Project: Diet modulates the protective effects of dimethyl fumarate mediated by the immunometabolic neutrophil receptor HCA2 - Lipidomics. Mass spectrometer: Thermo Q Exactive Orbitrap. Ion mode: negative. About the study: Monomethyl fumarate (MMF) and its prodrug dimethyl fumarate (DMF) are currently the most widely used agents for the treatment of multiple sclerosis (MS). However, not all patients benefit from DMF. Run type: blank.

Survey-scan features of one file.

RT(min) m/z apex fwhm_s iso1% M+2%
27.63 755.749 2.1e4 22 - -
27.63 707.430 2.1e4 20 - -
27.63 1003.789 2.1e4 12 - -
27.63 571.870 1.6e4 11 - -
27.65 695.403 2.8e4 24 - -
27.65 910.677 2.2e4 16 - -
27.65 784.572 2.1e4 69 - -
27.65 519.150 2.1e4 22 - -
27.65 575.864 2.0e4 33 - -
27.65 834.909 1.7e4 17 - -
27.68 783.106 2.6e4 33 - -
27.68 718.832 2.5e4 22 - -
27.68 1112.741 2.5e4 22 - -
27.68 906.069 2.2e4 18 - -
27.68 669.369 1.9e4 19 - -
27.68 1251.054 1.9e4 19 - -
27.68 1191.759 1.8e4 15 - -
27.68 916.632 1.7e4 20 - -
27.68 902.898 1.6e4 8 - -
27.70 991.810 2.6e4 19 - -
27.70 960.801 2.5e4 34 - -
27.70 1966.940 2.0e4 30 - -
27.70 1138.931 2.0e4 26 - -
27.70 632.925 1.8e4 7 - -
27.72 818.554 2.3e4 27 - -
27.72 956.710 2.0e4 16 - -
27.72 1279.085 2.0e4 10 - -
27.72 918.892 1.7e4 12 - -
27.72 353.201 1.6e4 18 - -
27.72 883.649 1.5e4 15 - -
27.74 1274.759 2.2e4 26 - -
27.74 672.411 1.9e4 61 - -
27.74 838.081 1.8e4 11 - -
27.74 639.859 1.7e4 19 - -
27.76 374.907 1.7e4 14 - -
27.76 970.885 1.7e4 24 - -
27.76 1098.805 1.7e4 19 - -
27.76 1128.749 1.5e4 11 - -
27.79 1201.788 2.5e4 31 - -
27.79 746.513 2.4e4 18 - -
